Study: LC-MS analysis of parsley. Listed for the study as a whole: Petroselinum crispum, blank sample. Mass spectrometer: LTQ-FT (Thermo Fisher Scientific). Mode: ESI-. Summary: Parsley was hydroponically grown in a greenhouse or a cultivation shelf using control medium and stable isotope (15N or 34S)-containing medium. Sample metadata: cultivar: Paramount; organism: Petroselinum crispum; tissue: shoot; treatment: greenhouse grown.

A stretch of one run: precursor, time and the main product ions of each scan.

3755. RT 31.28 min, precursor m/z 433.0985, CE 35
{(149.9298, 616) (167.1062, 526) (168.0124, 2079) (168.9892, 654) (239.1395, 999) (257.1640, 2059) (283.0663, 961) (301.0834, 10000) (389.1952, 608) (415.1146, 6343)}

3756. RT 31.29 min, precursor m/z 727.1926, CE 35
{(303.0619, 489) (321.1707, 575) (387.0528, 812) (405.1043, 486) (623.1329, 1251) (709.1376, 10000)}

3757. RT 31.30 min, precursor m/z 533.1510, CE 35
{(325.1585, 10000) (387.0432, 2839) (402.9924, 2174) (417.4467, 1917) (473.0530, 2595) (486.9864, 6089) (489.3013, 6201) (497.3328, 3215) (514.3709, 2001) (515.2397, 8989)}

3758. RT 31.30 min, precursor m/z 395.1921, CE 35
{(215.1772, 1547) (233.1874, 2500) (263.1416, 663) (304.7736, 759) (310.8993, 421) (335.2845, 586) (349.2612, 10000) (351.2011, 859) (375.2348, 354) (377.2821, 2246)}

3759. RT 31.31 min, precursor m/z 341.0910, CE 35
{(100.9830, 7065) (112.9959, 10000) (118.9456, 8828) (130.9329, 2903) (143.0386, 6025) (159.0612, 2198) (160.9395, 7612) (178.9534, 9961) (249.1679, 1616) (295.0357, 1265)}

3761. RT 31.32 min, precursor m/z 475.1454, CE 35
{(156.9888, 1076) (173.0762, 1464) (174.9520, 1420) (299.1421, 1437) (339.1676, 648) (369.3242, 662) (413.1906, 1146) (415.2245, 3958) (439.1516, 1014) (457.2009, 10000)}

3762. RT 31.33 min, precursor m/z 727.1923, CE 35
{(303.0880, 505) (321.0316, 531) (387.1566, 490) (405.0303, 672) (623.1180, 1151) (709.1071, 10000)}

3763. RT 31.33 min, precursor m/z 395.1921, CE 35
{(125.0389, 827) (215.1131, 3357) (233.2092, 5288) (240.9604, 1223) (263.1352, 983) (293.2185, 1091) (302.9782, 1302) (349.2474, 10000) (351.0438, 2886) (377.1545, 2408)}

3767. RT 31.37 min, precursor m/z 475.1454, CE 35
{(157.0278, 1572) (172.9451, 1270) (175.0202, 1626) (299.2366, 2078) (357.2524, 905) (369.1995, 906) (413.1492, 947) (415.1280, 3923) (439.2130, 1310) (457.2596, 10000)}

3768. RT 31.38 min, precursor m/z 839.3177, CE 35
{(315.2787, 1282) (475.1974, 10000) (497.2831, 1015) (505.3550, 1448) (529.1472, 1328) (538.2311, 501) (707.3765, 826) (803.6451, 585) (820.2280, 518) (821.0508, 716)}

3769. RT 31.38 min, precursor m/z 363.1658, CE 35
{(113.0017, 648) (147.0116, 1598) (160.9281, 2133) (165.1292, 698) (179.0523, 772) (183.0686, 540) (201.0718, 10000)}

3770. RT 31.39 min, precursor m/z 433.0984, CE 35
{(149.9720, 681) (168.0338, 2537) (169.0268, 932) (239.1194, 1174) (257.1388, 2111) (283.0677, 993) (301.0827, 10000) (302.1184, 1422) (415.1225, 5693) (416.1960, 1316)}

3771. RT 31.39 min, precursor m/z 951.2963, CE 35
{(475.2543, 10000) (865.3981, 457)}

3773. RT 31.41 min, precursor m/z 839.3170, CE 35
{(315.0112, 1400) (401.3177, 1941) (475.1589, 10000) (503.1715, 1292) (530.0632, 1304) (707.1124, 2266) (713.3154, 1305) (779.3519, 3354) (809.4886, 1365) (821.3519, 3208)}

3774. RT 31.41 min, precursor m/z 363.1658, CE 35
{(113.0123, 347) (147.0332, 1655) (160.8992, 1952) (165.1298, 779) (178.9821, 500) (183.0352, 480) (201.0971, 10000)}

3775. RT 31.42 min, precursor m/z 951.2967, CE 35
{(475.2951, 10000) (909.3237, 311)}

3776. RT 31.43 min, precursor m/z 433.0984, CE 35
{(150.0941, 742) (168.0548, 2377) (169.0278, 872) (239.0869, 1093) (257.1100, 2095) (283.0856, 903) (301.0677, 10000) (302.1186, 1624) (415.2052, 5566) (416.1370, 1278)}

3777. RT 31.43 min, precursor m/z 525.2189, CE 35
{(325.1296, 381) (349.2480, 531) (465.2726, 503) (479.3172, 10000) (481.2263, 545) (507.0783, 840)}

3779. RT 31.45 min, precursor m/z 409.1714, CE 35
{(363.2076, 10000)}

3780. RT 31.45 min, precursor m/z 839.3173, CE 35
{(315.2081, 1038) (341.1488, 706) (475.3057, 10000) (509.1896, 550) (707.4473, 728) (718.6055, 571) (778.3907, 733) (809.4269, 1257) (818.9012, 894) (820.4545, 864)}

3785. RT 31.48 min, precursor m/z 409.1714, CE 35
{(277.1589, 683) (363.2450, 10000)}

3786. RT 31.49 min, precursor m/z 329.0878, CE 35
{(151.9891, 365) (166.9750, 10000)}

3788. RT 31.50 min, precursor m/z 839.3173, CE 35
{(315.9119, 1494) (329.1895, 2098) (475.4677, 5225) (509.1197, 1536) (576.5102, 1521) (707.3423, 1830) (787.4586, 1224) (796.3931, 2021) (810.3447, 2087) (822.0263, 10000)}

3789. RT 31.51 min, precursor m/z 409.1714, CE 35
{(278.2019, 7646) (293.0045, 4133) (294.2361, 2600) (309.2575, 2676) (321.2478, 2820) (362.9070, 2153) (364.2634, 10000) (366.2292, 7192) (367.3078, 3198) (382.7403, 2700)}

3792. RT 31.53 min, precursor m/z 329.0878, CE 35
{(166.9875, 10000)}

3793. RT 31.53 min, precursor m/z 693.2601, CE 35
{(329.0791, 10000) (363.1464, 5859)}

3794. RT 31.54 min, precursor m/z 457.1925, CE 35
{(163.0136, 363) (172.9710, 334) (324.7400, 303) (411.1510, 10000) (439.2399, 1086)}

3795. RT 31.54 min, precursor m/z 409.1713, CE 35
{(232.1253, 2205) (233.0585, 2646) (276.9919, 10000) (278.2149, 5635) (305.0107, 2430) (309.0342, 2217) (335.8228, 3145) (351.3627, 2430) (367.2074, 8433) (392.1966, 5913)}

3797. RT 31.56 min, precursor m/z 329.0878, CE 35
{(167.0925, 10000)}

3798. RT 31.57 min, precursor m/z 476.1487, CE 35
{(157.0440, 2627) (173.0950, 2354) (175.0411, 2754) (214.8182, 1366) (299.1421, 2445) (415.2197, 3740) (416.2206, 4773) (432.2117, 3030) (457.2237, 7280) (458.2484, 10000)}

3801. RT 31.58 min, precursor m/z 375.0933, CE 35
{(129.1628, 3667) (150.9143, 4192) (213.0887, 10000) (237.1934, 4531) (277.1118, 3921) (284.9704, 5591) (315.1813, 4753) (339.1262, 6367) (357.1268, 8950) (365.7295, 6860)}

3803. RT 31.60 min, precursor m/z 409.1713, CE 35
{(161.0446, 1399) (175.0609, 371) (235.1646, 1038) (279.1967, 10000) (349.1710, 419) (351.1708, 819) (364.1726, 947) (365.1662, 932) (393.2117, 1129)}

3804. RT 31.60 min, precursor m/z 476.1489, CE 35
{(157.0352, 1801) (175.0062, 2007) (300.2799, 1074) (370.0629, 880) (414.1801, 1149) (415.3159, 2197) (416.1525, 3633) (440.3173, 851) (457.1281, 3452) (458.2293, 10000)}

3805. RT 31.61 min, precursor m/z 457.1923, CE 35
{(163.1560, 356) (323.9947, 435) (325.2917, 331) (411.2943, 10000) (413.2783, 430) (439.1745, 945)}

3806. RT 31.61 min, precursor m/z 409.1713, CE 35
{(160.9572, 1262) (174.9535, 681) (235.0235, 1431) (279.0578, 10000) (293.1821, 416) (349.1926, 440) (351.1838, 983) (364.2532, 657) (365.1822, 755) (393.1919, 1840)}

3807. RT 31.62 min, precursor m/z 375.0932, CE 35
{(163.0728, 1256) (195.0838, 919) (273.2362, 1399) (286.9599, 1209) (301.1443, 1556) (315.3239, 2559) (325.1193, 2498) (331.2504, 2478) (343.3487, 856) (357.2956, 10000)}

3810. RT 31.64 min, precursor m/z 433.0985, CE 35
{(150.0647, 884) (167.0793, 582) (167.9850, 2208) (169.0557, 598) (239.0949, 1187) (257.1542, 2059) (283.1569, 709) (301.1098, 10000) (389.1643, 489) (415.1935, 6577)}

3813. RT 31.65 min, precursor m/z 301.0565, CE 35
{(124.9976, 1176) (149.9616, 394) (151.0361, 361) (167.0572, 845) (167.9922, 10000) (169.0483, 4165) (210.9950, 354) (257.0220, 856) (283.1590, 8257)}

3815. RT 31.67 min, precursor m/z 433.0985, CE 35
{(149.9801, 625) (167.0958, 595) (167.9764, 2527) (169.0137, 682) (239.1290, 1208) (257.1379, 2172) (283.1642, 1082) (301.0405, 10000) (389.2417, 1052) (415.1385, 6929)}

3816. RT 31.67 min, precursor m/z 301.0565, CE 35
{(124.9297, 1227) (149.9390, 641) (151.1098, 373) (167.0975, 1056) (167.9735, 10000) (169.0482, 4885) (257.1652, 536) (283.1500, 8989)}

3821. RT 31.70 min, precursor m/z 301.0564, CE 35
{(125.0433, 1300) (149.9909, 517) (150.9725, 308) (167.9822, 10000) (168.9515, 4893) (211.0776, 398) (257.1149, 806) (283.0336, 8843)}

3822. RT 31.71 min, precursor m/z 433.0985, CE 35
{(150.0268, 841) (167.1095, 684) (168.0154, 2416) (169.0316, 693) (239.1153, 1080) (257.0934, 1899) (283.0258, 878) (301.0580, 10000) (389.1638, 662) (415.2189, 6221)}

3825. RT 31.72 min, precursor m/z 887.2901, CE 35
{(411.2604, 1581) (475.1559, 10000)}

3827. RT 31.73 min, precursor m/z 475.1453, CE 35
{(157.0735, 1302) (173.0958, 2175) (175.0615, 1780) (214.9790, 814) (299.1699, 1741) (395.2644, 809) (415.1261, 5449) (429.1036, 1091) (439.2095, 1208) (457.2599, 10000)}

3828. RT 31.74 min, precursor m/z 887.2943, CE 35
{(411.2366, 1226) (475.2469, 10000)}

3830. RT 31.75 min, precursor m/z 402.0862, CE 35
{(152.0359, 10000) (248.9725, 2783) (308.1927, 301) (314.2088, 481) (340.1165, 1114) (341.1782, 385)}

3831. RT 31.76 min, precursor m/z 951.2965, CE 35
{(475.2170, 10000) (476.1565, 8203) (498.7776, 1503) (549.2812, 1298) (626.4782, 949) (718.3545, 1052) (820.4244, 1261) (892.4532, 1293) (916.5098, 1169) (934.4825, 8701)}

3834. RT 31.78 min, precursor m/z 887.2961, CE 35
{(411.1891, 1687) (475.2928, 10000)}

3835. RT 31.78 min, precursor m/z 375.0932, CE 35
{(173.0634, 8145) (273.0190, 2297) (313.3361, 4143) (315.1954, 2732) (330.8777, 2556) (345.0960, 2793) (347.2836, 2625) (349.2477, 5317) (356.1150, 8530) (357.1237, 10000)}

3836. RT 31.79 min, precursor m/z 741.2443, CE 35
{(329.1511, 5356) (411.2510, 10000) (475.2245, 492) (565.1524, 1005) (623.3441, 550) (696.2328, 3464) (697.3373, 2876) (705.2458, 545) (722.0007, 415) (723.3426, 679)}

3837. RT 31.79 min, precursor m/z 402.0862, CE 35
{(133.9987, 377) (152.0105, 10000) (249.0898, 1816) (355.8455, 389) (358.2021, 366)}

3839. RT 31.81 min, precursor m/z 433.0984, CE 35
{(150.0574, 803) (168.0513, 2639) (169.0423, 969) (239.0640, 970) (257.0685, 2003) (283.0961, 1009) (301.1315, 10000) (302.0921, 1737) (415.1706, 5884) (416.1383, 1707)}

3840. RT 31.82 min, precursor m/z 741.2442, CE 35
{(279.3132, 855) (329.0639, 3875) (411.1319, 10000) (475.1082, 643) (564.3646, 534) (565.2719, 818) (678.5262, 379) (696.3149, 3391) (697.4195, 2397) (723.2775, 751)}

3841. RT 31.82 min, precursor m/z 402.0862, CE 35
{(134.0091, 423) (152.0010, 10000) (249.0063, 1075) (358.0766, 366)}

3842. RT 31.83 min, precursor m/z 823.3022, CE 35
{(397.4224, 356) (411.2344, 10000) (475.3751, 635) (493.1893, 2294) (507.2232, 366) (509.4015, 498) (691.2920, 1317) (692.2604, 387) (779.2586, 632) (805.1917, 1593)}

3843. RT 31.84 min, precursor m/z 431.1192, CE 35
{(136.9738, 4624) (217.1064, 2316) (227.0589, 2296) (277.0441, 5840) (319.1638, 4363) (337.1371, 10000) (341.0907, 2097) (371.2443, 3162) (401.1065, 2185) (413.2831, 2727)}

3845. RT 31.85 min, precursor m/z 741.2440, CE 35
{(278.9952, 400) (329.2188, 3088) (411.1658, 10000) (578.9728, 419) (620.0815, 416) (695.1352, 625) (696.4173, 1830) (697.4647, 1696) (722.3353, 420) (723.0967, 442)}

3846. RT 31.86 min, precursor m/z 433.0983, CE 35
{(149.9213, 809) (168.0145, 2722) (168.9968, 933) (239.1010, 1131) (257.1126, 2108) (283.0735, 909) (301.0890, 10000) (302.1693, 1636) (415.1351, 5947) (416.2396, 1355)}

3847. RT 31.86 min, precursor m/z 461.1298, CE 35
{(193.0824, 1665) (337.1299, 6519) (355.0615, 10000)}

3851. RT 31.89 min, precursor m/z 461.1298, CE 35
{(193.0901, 1915) (337.1384, 6836) (355.0272, 10000)}

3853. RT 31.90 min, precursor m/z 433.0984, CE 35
{(149.9591, 865) (167.9975, 3398) (169.0547, 1243) (239.0200, 1218) (257.0723, 2566) (283.1396, 1044) (301.1218, 10000) (302.0998, 3608) (415.1462, 5938) (416.1807, 3413)}

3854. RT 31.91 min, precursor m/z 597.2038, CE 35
{(553.2089, 10000)}

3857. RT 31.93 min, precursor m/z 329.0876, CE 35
{(167.0314, 10000)}

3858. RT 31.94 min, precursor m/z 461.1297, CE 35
{(193.0598, 1617) (337.1354, 7241) (355.1645, 10000)}

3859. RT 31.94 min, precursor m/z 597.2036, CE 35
{(553.2100, 10000)}

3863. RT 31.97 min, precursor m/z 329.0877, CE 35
{(166.9464, 10000)}

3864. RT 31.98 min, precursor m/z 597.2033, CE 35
{(553.3658, 10000)}

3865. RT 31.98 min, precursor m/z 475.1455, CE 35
{(173.0784, 978) (174.9952, 1119) (299.1336, 1849) (369.1299, 1050) (395.1844, 716) (415.1926, 3833) (428.8534, 875) (431.1154, 2028) (439.0551, 964) (457.1492, 10000)}

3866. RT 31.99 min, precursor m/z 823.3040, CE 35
{(411.2048, 10000) (557.6314, 309) (595.4517, 322) (647.1089, 580) (691.3845, 356) (779.2825, 604) (805.5079, 364)}

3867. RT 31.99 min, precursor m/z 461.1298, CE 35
{(192.9793, 2250) (194.0413, 862) (337.0717, 5215) (338.0876, 6821) (355.0888, 9360) (356.1393, 10000)}

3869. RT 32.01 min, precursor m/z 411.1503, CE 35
{(157.0273, 2108) (161.0570, 2549) (175.0537, 4253) (235.1898, 9707) (279.1920, 3635) (293.1779, 980) (349.2254, 2659) (351.2346, 8174) (365.2674, 1946) (393.1886, 10000)}

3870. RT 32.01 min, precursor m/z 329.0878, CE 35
{(151.9111, 314) (167.0893, 10000)}

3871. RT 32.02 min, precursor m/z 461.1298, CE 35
{(193.0547, 2091) (194.0184, 704) (337.1302, 4346) (338.1196, 6963) (355.1689, 6465) (356.1195, 10000)}

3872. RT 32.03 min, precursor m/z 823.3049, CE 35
{(411.2175, 10000) (507.1822, 357) (805.3483, 721)}

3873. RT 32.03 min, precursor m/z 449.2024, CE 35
{(152.9972, 353) (163.1178, 355) (269.0243, 494) (287.0817, 1226) (341.1760, 1371) (345.1815, 600) (350.9592, 360) (385.1432, 1909) (403.0083, 10000) (405.1758, 792)}

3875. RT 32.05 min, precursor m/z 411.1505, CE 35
{(157.0007, 2399) (161.0606, 2268) (175.0311, 5586) (235.1429, 9629) (279.2070, 3247) (349.3161, 2629) (351.2180, 6802) (365.1737, 1626) (375.2148, 1836) (393.1825, 10000)}

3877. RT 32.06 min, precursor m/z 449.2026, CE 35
{(287.1378, 804) (317.0786, 1085) (341.0717, 1434) (345.0009, 1122) (351.2814, 467) (385.1638, 2947) (402.4473, 689) (403.0888, 10000) (405.3058, 1464) (431.0580, 792)}

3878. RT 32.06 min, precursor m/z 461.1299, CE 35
{(193.0104, 1748) (194.0650, 933) (337.1646, 4116) (338.1061, 6309) (355.0811, 5737) (356.1995, 10000)}

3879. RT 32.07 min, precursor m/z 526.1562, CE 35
{(175.0051, 629) (184.0694, 819) (390.1849, 912) (408.1601, 10000) (444.3204, 333) (466.1797, 599) (479.4286, 320) (480.2870, 599) (481.2377, 450) (508.1750, 414)}

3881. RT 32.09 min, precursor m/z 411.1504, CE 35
{(156.9771, 1206) (161.0648, 2484) (175.0748, 3650) (235.0771, 8530) (279.1568, 2417) (349.2382, 1943) (351.1505, 6294) (365.1607, 2380) (375.2963, 1152) (393.2179, 10000)}

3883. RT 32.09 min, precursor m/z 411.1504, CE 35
{(157.0264, 2095) (160.9954, 2134) (174.9786, 3591) (235.1328, 10000) (236.2466, 2137) (349.2657, 2517) (351.1793, 4204) (352.2488, 2251) (393.2136, 7373) (394.1878, 5308)}

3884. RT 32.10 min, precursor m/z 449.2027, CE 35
{(179.0755, 310) (287.1469, 337) (317.1866, 380) (341.1938, 1212) (345.1992, 981) (367.2027, 309) (385.0303, 3333) (403.0468, 10000) (405.3584, 334) (431.2805, 355)}

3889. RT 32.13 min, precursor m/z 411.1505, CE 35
{(157.0057, 2944) (174.9619, 4866) (235.0935, 10000) (236.1054, 3638) (279.2149, 3567) (349.1856, 4031) (351.1636, 5972) (352.2493, 2729) (393.2091, 9380) (394.2546, 3926)}

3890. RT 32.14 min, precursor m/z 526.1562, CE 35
{(175.0779, 638) (184.1100, 676) (348.1877, 468) (364.0156, 378) (408.2774, 10000) (478.1564, 712) (479.2772, 443) (480.2679, 1411) (481.2431, 430) (508.4473, 548)}

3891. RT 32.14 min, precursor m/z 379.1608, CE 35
{(179.0891, 546) (217.0989, 828) (299.1835, 423) (333.1934, 10000) (361.1661, 2389)}

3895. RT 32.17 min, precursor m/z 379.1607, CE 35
{(143.0484, 380) (199.1882, 1603) (217.2246, 1570) (247.0923, 380) (299.2432, 409) (301.0728, 608) (333.1997, 10000) (335.4009, 410) (343.3199, 373) (361.2051, 4578)}

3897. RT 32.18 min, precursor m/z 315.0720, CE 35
{(109.0299, 605) (152.9733, 10000)}

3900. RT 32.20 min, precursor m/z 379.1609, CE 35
{(137.0318, 631) (161.1053, 1200) (199.0683, 2384) (217.2187, 5146) (331.2792, 1514) (333.2137, 10000) (335.1846, 1422) (343.3409, 817) (358.8750, 646) (361.2936, 7910)}

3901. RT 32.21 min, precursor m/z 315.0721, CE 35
{(109.0149, 698) (152.9713, 10000)}

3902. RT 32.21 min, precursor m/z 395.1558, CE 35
{(161.0039, 1873) (233.0901, 668) (263.1068, 10000) (293.1422, 387) (335.0663, 304) (349.2576, 9233) (351.1427, 428) (377.2054, 501)}

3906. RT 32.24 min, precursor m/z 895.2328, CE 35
{(411.2239, 963) (447.2298, 10000) (522.3973, 1156) (534.3895, 2208) (733.2422, 3516) (768.3963, 1015) (769.6779, 1729) (835.6444, 1859) (876.4194, 2018) (877.4407, 1740)}

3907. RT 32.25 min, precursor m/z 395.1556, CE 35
{(149.1236, 303) (160.9970, 878) (233.0969, 1060) (263.1043, 10000) (292.8853, 509) (305.2715, 318) (335.3375, 572) (349.2171, 7363) (377.3302, 776)}

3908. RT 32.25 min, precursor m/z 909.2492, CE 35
{(374.9640, 3184) (447.5039, 3955) (461.0911, 7319) (482.9825, 2043) (581.5001, 4683) (680.2575, 7012) (740.4125, 4878) (847.5529, 3513) (863.9048, 3765) (865.1801, 10000)}

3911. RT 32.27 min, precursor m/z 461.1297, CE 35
{(193.0312, 1771) (337.0748, 6460) (355.0719, 10000)}

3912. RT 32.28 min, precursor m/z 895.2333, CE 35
{(447.2371, 10000) (548.2627, 806) (548.9156, 568) (748.0647, 678) (768.7037, 1265) (769.6155, 881) (789.5435, 895) (821.0854, 652) (835.4202, 770) (876.5255, 1598)}

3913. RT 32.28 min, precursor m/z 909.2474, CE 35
{(433.2379, 3638) (447.1408, 4314) (461.4664, 3323) (547.2611, 2063) (610.9942, 2325) (636.0489, 10000) (729.3807, 2317) (781.1170, 5029) (798.7859, 3572) (865.5615, 2922)}

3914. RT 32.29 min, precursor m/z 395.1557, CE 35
{(159.1609, 333) (161.0417, 1578) (233.1328, 870) (263.1495, 10000) (293.2137, 665) (349.2003, 8169) (377.3026, 411)}

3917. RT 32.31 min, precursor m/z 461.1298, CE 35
{(193.0872, 1620) (329.2422, 311) (337.1401, 6333) (355.0692, 10000)}

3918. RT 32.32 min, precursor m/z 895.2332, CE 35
{(446.9360, 10000) (503.3605, 1207) (553.4312, 809) (719.2709, 868) (733.1146, 750) (754.4100, 885) (775.1801, 1425) (833.4647, 824) (851.6611, 955) (861.1743, 857)}

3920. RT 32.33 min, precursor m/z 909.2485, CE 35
{(449.3058, 5142) (499.3400, 7876) (565.3876, 9463) (647.1094, 10000) (732.4159, 7407) (739.2730, 9443) (770.5652, 4751) (848.5220, 8379) (849.6283, 7837) (865.0104, 7466)}
